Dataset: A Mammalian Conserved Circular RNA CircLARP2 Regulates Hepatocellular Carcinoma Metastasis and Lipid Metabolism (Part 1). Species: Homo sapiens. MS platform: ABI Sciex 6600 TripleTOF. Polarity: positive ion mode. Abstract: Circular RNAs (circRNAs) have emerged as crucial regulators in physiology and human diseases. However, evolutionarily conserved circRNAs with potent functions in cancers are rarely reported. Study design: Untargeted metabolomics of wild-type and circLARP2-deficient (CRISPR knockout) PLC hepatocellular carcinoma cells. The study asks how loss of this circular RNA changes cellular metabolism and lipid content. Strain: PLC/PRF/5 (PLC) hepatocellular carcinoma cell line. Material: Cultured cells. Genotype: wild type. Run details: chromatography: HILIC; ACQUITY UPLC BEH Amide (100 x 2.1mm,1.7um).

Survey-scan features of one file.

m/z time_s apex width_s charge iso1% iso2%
764.6749 957 4.5e6 15 1 55 -
1440.9894 957 3.2e6 9 1 93 -
308.2941 957 1.8e6 10 - - -
1395.9285 958 1.9e7 9 1 82 46
955.8184 958 1.0e7 7 1 63 25
521.4557 958 6.1e6 11 1 39 -
597.4867 958 4.7e6 10 1 40 -
819.7252 958 3.2e6 16 - - -
813.6825 958 3.1e6 31 1 55 -
981.8342 959 6.8e6 9 1 56 19
549.4867 959 6.6e6 13 - - -
1450.9788 959 4.9e6 16 - - -
1424.9612 959 4.7e6 15 - - -
790.6902 959 3.9e6 18 1 61 -
943.8178 959 2.9e6 8 1 55 27
788.6137 959 2.9e6 32 - - -
623.5023 959 2.7e6 17 - - -
758.5682 959 2.6e6 60 - - -
1420.0040 960 1.1e7 12 1 42 -
533.5256 961 1.5e7 7 1 39 8
1467.0044 961 3.8e6 11 1 80 -
894.8088 961 3.1e6 8 1 50 22
367.3352 962 3.5e6 7 1 29 -
920.8250 962 2.9e6 10 1 60 -
1443.9229 962 2.6e6 10 1 95 -
1421.9419 963 2.2e7 10 1 84 46
1446.0216 963 1.3e7 10 1 47 12
1437.9072 963 2.0e6 9 1 73 -
762.5903 963 1.9e6 31 - - -
818.7214 964 5.7e6 15 - - -
786.5992 964 5.0e6 61 1 54 -
858.7284 964 2.8e6 12 1 56 -
864.6962 964 2.5e6 6 1 59 -
630.6174 964 2.0e6 19 1 37 -
760.5834 965 1.4e7 32 - - -
1128.3141 965 4.7e6 6 1 96 98
815.6980 965 4.6e6 32 - - -
732.5522 965 3.7e6 32 - - -
817.7080 965 2.6e6 27 - - -
886.7593 966 3.2e6 14 1 46 18
860.7433 966 2.5e6 12 1 52 14
1447.9573 967 1.3e7 8 1 91 57
1471.0328 967 7.7e6 13 1 85 46
1469.9352 968 2.0e6 8 1 92 -
868.7364 969 3.0e6 7 - - -
894.7524 970 6.1e6 8 1 66 -
866.7236 970 4.8e6 6 1 62 -
599.5022 971 1.9e7 11 1 43 -
680.6902 971 4.3e6 6 1 42 10
1361.9474 971 3.8e6 9 1 92 41
780.7054 971 3.4e6 8 1 46 -
752.6744 971 2.1e6 8 1 64 -
535.4712 971 2.1e6 9 1 41 -
1387.9624 972 2.2e7 8 1 76 36
1452.9975 972 1.3e7 8 - - -
1405.9919 972 1.1e7 8 1 53 18
1469.0192 972 1.0e7 9 1 83 -
892.7374 972 4.5e6 8 1 72 -
1455.0042 972 3.0e6 9 1 37 -
650.6796 972 1.9e6 6 1 58 -
1379.9776 972 1.9e6 10 1 47 -
1498.0596 972 1.8e6 15 1 52 -
561.4867 973 1.3e7 10 1 43 -
1409.9427 973 8.2e6 7 1 83 38
920.7684 973 5.5e6 8 1 63 -
1473.9726 973 5.0e6 8 1 93 -
806.7215 973 4.4e6 8 1 62 18
778.6901 973 3.0e6 9 1 53 -
589.5180 974 7.4e6 14 1 42 12
1435.9578 974 5.5e6 8 1 103 51
1493.0198 974 2.8e6 16 1 80 -
649.5176 974 1.9e6 10 1 46 -
954.7866 974 1.8e6 11 1 56 -
1432.0078 975 1.1e7 8 1 65 32
902.7544 975 1.9e6 13 - - -
1413.9773 976 2.3e7 7 1 83 41
991.8157 976 3.6e6 7 1 66 23
946.7836 976 2.2e6 11 - - -
1460.0375 976 2.2e6 11 - - -
995.8494 977 1.5e7 11 1 65 25
587.5020 977 6.9e6 11 1 42 -
1502.0069 977 1.8e6 8 1 92 40
832.7377 978 2.2e6 15 - - -
755.6504 979 1.9e6 6 1 55 -
1439.9994 980 5.7e6 7 1 88 44
1457.0190 980 4.4e6 8 1 92 78
778.7266 980 3.1e6 5 1 50 -
451.4137 980 2.9e6 6 1 26 -
1445.9354 980 2.4e6 5 1 86 -
752.7086 980 2.2e6 6 1 37 -
761.5868 981 7.1e6 33 - - -
1349.9464 981 5.4e6 7 1 92 27
1021.8651 981 4.9e6 10 1 67 31
597.4864 981 3.7e6 5 - - -
750.6956 981 3.7e6 5 1 60 -
1366.9722 981 3.6e6 7 1 74 39
715.6582 981 3.5e6 5 1 51 -
928.7710 981 3.2e6 11 - - -
918.7528 981 3.1e6 10 1 47 -
1047.8804 981 2.0e6 15 1 56 -
1371.9264 981 1.9e6 5 1 102 -
1392.9883 982 2.1e7 7 1 85 42
1404.9868 982 2.1e7 9 - - -
1397.9426 982 1.1e7 7 1 79 -
1449.0403 982 1.1e7 11 - - -
816.7043 982 6.2e6 26 - - -
842.7216 982 6.1e6 8 1 68 -
625.5173 982 5.1e6 16 1 48 -
689.6428 982 3.6e6 8 - - -
425.3978 982 2.0e6 7 - - -
219.1009 983 3.3e6 7 - - -
724.6799 983 2.9e6 7 1 53 -
217.1945 983 2.8e6 7 - - -
271.2411 983 2.5e6 5 - - -
711.5322 983 2.1e6 6 - - -
794.6148 983 2.0e6 4 - - -
793.6112 983 2.0e6 4 - - -
339.3036 983 1.9e6 5 - - -
385.2362 983 1.8e6 5 - - -
907.7262 984 2.4e7 7 - - -
781.6109 984 2.3e7 6 1 58 18
713.5486 984 2.1e7 6 1 56 16
535.3771 984 1.9e7 5 1 42 8
603.4394 984 1.9e7 5 1 49 12
671.5019 984 1.9e7 5 1 49 12
467.3147 984 1.7e7 5 1 38 -
739.5641 984 1.5e7 6 1 44 20
645.4861 984 1.3e7 6 1 58 12
399.2522 984 1.3e7 5 1 37 -
727.5644 984 1.2e7 5 1 43 15
509.3618 984 1.2e7 6 1 42 -
845.6789 984 1.2e7 5 1 72 26
659.5020 984 1.1e7 6 1 38 -
577.4239 984 1.1e7 6 1 40 13
523.3771 984 1.0e7 6 1 30 -
831.6629 984 9.4e6 4 1 44 24
591.4396 984 9.3e6 6 1 54 -
455.3148 984 9.2e6 5 1 40 -
441.2990 984 9.1e6 6 1 35 -
767.5956 984 9.0e6 6 1 66 28
263.1272 984 7.7e6 5 1 23 -
901.6448 984 7.6e6 6 1 56 23
807.6262 984 7.4e6 6 1 54 -
613.5697 984 7.3e6 6 1 54 -
795.6270 984 7.0e6 4 1 49 -
667.6164 984 6.9e6 5 1 51 -
373.2366 984 6.9e6 5 1 23 -
936.7776 984 6.2e6 6 1 73 30
922.7652 984 5.8e6 5 1 89 -
968.7670 984 5.5e6 3 1 50 -
753.5798 984 5.4e6 4 1 45 -
477.4447 984 5.3e6 5 1 46 -
545.5073 984 5.2e6 6 - - -
758.7363 984 5.1e6 5 1 45 -
994.7830 984 4.9e6 6 1 73 -
507.3463 984 4.6e6 4 - - -
319.1895 984 4.5e6 5 - - -
685.5173 984 4.2e6 5 1 61 -
531.4912 984 4.2e6 5 - - -
643.4707 984 4.0e6 7 1 33 -
589.4242 984 3.9e6 5 - - -
631.4700 984 3.9e6 4 1 47 -
231.1010 984 3.8e6 5 - - -
575.4086 984 3.8e6 4 - - -
327.3038 984 3.8e6 6 - - -
657.4861 984 3.6e6 5 1 64 -
725.5488 984 3.5e6 4 1 42 -
617.4551 984 3.4e6 6 1 59 -
563.4079 984 3.4e6 4 - - -
546.5098 984 3.2e6 5 - - -
533.5069 984 3.1e6 4 - - -
550.5911 984 3.1e6 5 - - -
495.3459 984 3.0e6 6 - - -
341.3197 984 3.0e6 6 - - -
1495.0349 984 2.9e6 20 1 81 -
549.3926 984 2.8e6 7 - - -
221.1165 984 2.8e6 4 - - -
951.7986 984 2.8e6 7 - - -
413.2675 984 2.8e6 5 - - -
205.0853 984 2.8e6 5 - - -
211.0960 984 2.6e6 4 - - -
203.1788 984 2.6e6 5 - - -
275.1270 984 2.5e6 4 - - -
439.2832 984 2.5e6 6 - - -
590.4274 984 2.5e6 5 - - -
849.6736 984 2.4e6 5 - - -
353.3194 984 2.4e6 3 - - -
453.2985 984 2.3e6 6 - - -
245.2258 984 2.3e6 6 - - -
550.3962 984 2.2e6 5 - - -
313.2880 984 2.2e6 5 - - -
799.6373 984 2.2e6 4 - - -
543.4907 984 2.2e6 5 - - -
789.6179 984 2.1e6 57 - - -
679.6158 984 2.1e6 5 - - -
299.1632 984 2.1e6 5 - - -
285.2568 984 2.0e6 5 - - -
325.2882 984 1.9e6 5 - - -
367.2259 984 1.9e6 4 - - -
299.2725 984 1.9e6 5 - - -
287.1634 984 1.9e6 4 - - -
744.5885 984 1.9e6 58 - - -
599.5543 984 1.8e6 5 - - -
690.6460 984 1.8e6 6 - - -
449.3043 984 1.8e6 5 - - -
233.1165 984 1.8e6 7 - - -
237.1115 984 1.0e7 5 1 13 -
331.1896 984 8.1e6 5 1 17 -
251.1272 984 5.6e6 5 1 21 -
395.3665 984 4.8e6 5 1 35 -
387.2520 984 4.8e6 5 1 32 -
481.3304 984 4.4e6 5 - - -
409.3821 984 3.6e6 5 1 30 -
463.4292 984 3.4e6 6 1 48 -
381.2414 984 3.3e6 5 - - -
776.7470 984 3.2e6 6 1 40 -
235.0957 984 3.0e6 5 - - -
223.0957 984 2.8e6 4 - - -
449.4133 984 2.6e6 5 - - -
259.2413 984 2.5e6 6 - - -
273.2568 984 2.2e6 5 - - -
964.8097 984 1.9e6 6 1 84 -
421.3816 984 1.8e6 6 - - -
611.5543 984 1.8e6 6 - - -
521.3620 985 3.5e6 5 1 36 -
699.5334 985 2.8e6 7 1 63 -
427.2832 985 2.4e6 5 - - -
381.3505 985 2.4e6 6 - - -
231.2100 985 1.9e6 5 - - -
407.3664 985 1.9e6 4 - - -
740.6747 986 9.8e6 6 1 47 -
1203.3339 986 3.6e6 6 1 103 72
370.3540 986 2.2e6 11 - - -
495.4401 987 7.9e6 8 1 35 -
467.4087 987 5.8e6 6 1 31 -
1202.3324 987 2.8e6 6 - - -
784.7529 987 2.4e6 8 1 80 -
573.4865 988 2.4e7 12 1 36 -
521.4554 988 2.3e7 8 1 38 -
493.4241 988 1.0e7 7 1 41 -
771.6453 988 2.6e6 5 - - -
1449.9720 989 2.9e7 10 1 96 53
1465.9403 989 1.8e6 7 1 97 -
548.4744 989 1.4e7 14 - - -
664.6954 989 2.0e6 6 1 51 -
519.4397 990 8.7e6 7 1 29 -
1499.0650 990 8.3e6 9 1 93 47
802.7054 990 4.4e6 6 1 53 50
797.6615 990 4.2e6 9 1 47 22
876.7986 990 2.3e6 7 - - -
718.8151 990 1.9e6 5 1 65 -
830.7230 990 1.8e6 16 - - -
599.5021 991 1.0e7 9 1 46 -
983.8497 991 5.5e6 6 1 65 30
823.6770 991 3.7e6 12 1 60 24
1475.9849 992 1.1e7 8 1 93 55
627.5333 992 8.6e6 8 1 44 -
971.8483 992 5.7e6 7 1 72 20
1009.8649 992 3.8e6 8 1 85 32
1035.8809 992 2.7e6 10 1 74 33
1389.9776 993 1.1e7 8 1 86 35
1363.9621 993 2.3e6 8 1 71 -
1097.8951 993 2.1e6 5 1 74 -
1434.0229 994 1.8e7 9 1 54 26
1408.0072 994 5.3e6 9 1 53 21
694.6121 994 2.1e6 6 1 56 -
589.5178 995 2.9e7 10 1 47 -
1437.9737 995 1.2e7 9 1 92 45
970.7841 995 6.9e6 6 1 76 -
998.8144 995 6.1e6 6 1 70 -
1481.0299 995 5.0e6 8 - - -
1497.0504 995 4.1e6 8 1 74 -
1411.9591 995 3.9e6 8 1 81 -
862.7056 995 3.6e6 5 - - -
996.7992 995 2.8e6 7 1 76 -
1024.8297 995 2.2e6 7 1 88 -
722.6430 995 2.2e6 5 1 53 -
564.5059 995 2.1e6 16 - - -
1504.0190 995 1.9e6 7 1 48 44
944.7685 996 4.4e6 5 1 67 -
1459.0348 997 1.3e7 18 1 83 69
1042.8386 997 2.3e6 8 1 76 35
845.7402 997 1.8e7 21 - - -
1442.0094 997 1.6e7 8 1 93 45
1463.9879 997 5.6e6 8 1 89 -
264.2680 997 2.8e6 7 - - -
744.6486 997 2.4e6 6 - - -
520.5079 998 1.1e7 6 1 41 16
849.6926 998 3.3e6 7 1 60 28
587.5021 998 2.9e6 9 1 46 -
868.7370 999 2.0e7 5 1 63 -
369.3508 999 1.4e7 10 1 30 4
786.6740 999 1.2e7 6 1 66 23
899.7088 999 6.9e6 4 1 59 20
925.7248 999 4.2e6 5 1 70 20
518.4923 999 4.1e6 5 1 26 -
778.7627 999 3.7e6 5 1 65 -
1487.0650 999 3.0e6 12 1 76 46
877.7260 999 2.7e6 6 1 42 -
615.5336 999 2.4e6 10 1 46 -
856.7370 999 2.4e6 18 1 61 -
763.5981 999 2.3e6 5 - - -
875.7075 999 2.1e6 5 1 54 -
759.6460 999 2.1e6 5 1 26 -
764.7471 999 2.1e6 4 1 47 -
783.7229 999 2.1e6 8 - - -
873.6964 999 1.9e6 4 - - -
804.7783 1000 8.6e6 6 1 56 15
649.5171 1000 2.7e6 7 1 49 -
785.6591 1000 2.3e6 6 - - -
546.5234 1000 2.2e6 5 1 41 -
373.2730 1000 2.0e6 5 - - -
754.6899 1001 4.0e6 7 1 44 -
621.4863 1001 2.8e6 6 1 48 -
903.7415 1002 2.1e6 6 1 61 -
811.6770 1002 2.1e6 9 1 60 -
509.4556 1002 2.1e6 8 1 46 -
780.7058 1002 2.1e7 7 1 55 24
1425.9735 1002 1.9e7 9 1 86 -
1377.9777 1002 1.7e7 8 1 84 37
561.4867 1002 8.5e6 10 1 53 -
535.4712 1002 8.0e6 8 1 35 -
1399.9592 1002 5.1e6 10 1 85 -
507.4398 1002 4.0e6 7 1 43 -
1277.3522 1002 3.5e6 6 1 115 80
1276.3516 1002 2.3e6 6 - - -
1049.8965 1003 2.4e7 8 1 72 25
997.8646 1003 1.6e7 7 1 59 22
1395.0043 1003 1.2e7 8 1 72 38
561.5567 1003 6.4e6 5 1 41 -
882.7543 1003 3.3e6 19 1 79 -
279.2313 1003 1.8e6 185 - - -
946.7839 1004 2.0e7 8 1 75 -
533.4552 1004 2.6e6 6 1 41 -
974.8141 1005 1.1e7 8 1 72 -
1075.9123 1005 7.4e6 10 1 79 36
1531.1276 1005 1.8e6 9 1 78 -
844.7370 1006 3.0e7 21 - - -
860.7679 1006 2.0e7 10 1 59 -
972.7994 1006 5.2e6 13 1 80 -
746.6039 1006 2.8e6 25 - - -
762.5899 1006 2.0e6 25 - - -
1467.9565 1006 1.8e6 8 1 112 -
1478.0002 1008 1.7e7 8 1 85 52
1501.0819 1008 1.1e7 8 1 88 47
1000.8278 1008 2.7e6 12 1 91 -
409.3821 1008 3.3e6 6 - - -
858.7529 1010 1.3e7 11 1 70 -
886.7840 1010 8.7e6 8 1 73 -
952.8190 1010 5.3e6 12 1 42 19
1006.8207 1010 2.5e6 4 1 59 -
952.7730 1011 1.1e7 4 1 81 37
695.5020 1011 9.7e6 4 1 51 13
980.8033 1011 6.2e6 5 1 62 26
778.7632 1011 4.4e6 4 1 60 -
978.7888 1011 4.3e6 5 1 81 -
1482.0372 1011 3.9e6 9 1 90 46
875.7094 1011 3.1e6 7 1 80 -
597.4867 1011 2.6e6 8 - - -
879.7420 1011 2.5e6 6 - - -
996.7994 1011 2.2e6 4 - - -
901.7240 1012 4.4e6 10 - - -
962.8149 1012 4.0e6 5 1 69 -
804.7782 1012 3.6e6 6 1 57 -
786.7678 1012 3.5e6 5 1 68 -
251.2000 1012 2.3e6 270 - - -
999.8185 1012 2.1e6 11 - - -
908.7686 1013 1.4e7 6 1 58 -
1418.0079 1013 1.1e7 8 1 103 -
934.7842 1013 1.0e7 6 1 75 -
1435.0342 1013 8.1e6 16 1 79 34
1439.9893 1013 2.8e6 10 1 88 -
338.3410 1013 2.3e6 182 - - -
1410.0226 1013 2.3e6 9 - - -
1444.0231 1013 1.4e7 8 1 105 -
1037.8960 1013 6.0e6 10 - - -
773.6612 1013 5.8e6 4 1 43 -
1063.9121 1013 4.5e6 9 1 77 36
1391.9927 1013 4.1e6 8 1 90 -
589.5177 1014 1.7e7 8 1 43 -
1461.0496 1014 9.3e6 14 1 85 50
841.6664 1014 9.1e6 8 1 68 31
815.6508 1014 5.0e6 6 1 62 -
1466.0037 1014 3.8e6 8 1 93 -
854.7226 1014 1.8e6 14 - - -
904.8299 1015 1.1e7 6 1 48 20
890.8147 1015 7.2e6 6 1 74 21
878.8129 1015 6.5e6 7 1 61 -
803.7105 1015 5.0e6 7 1 77 -
1628.3970 1015 4.3e6 5 1 116 54
1623.4420 1015 3.9e6 4 1 120 74
998.8144 1015 3.5e6 12 - - -
617.5489 1015 3.2e6 8 - - -
1602.3789 1015 3.2e6 4 1 122 78
1597.4244 1015 2.9e6 6 1 142 64
865.8030 1015 2.8e6 5 1 49 -
664.4557 1015 2.7e6 52 - - -
902.7253 1015 2.3e6 12 - - -
777.6939 1015 2.1e6 3 - - -
930.8456 1016 6.9e6 7 - - -
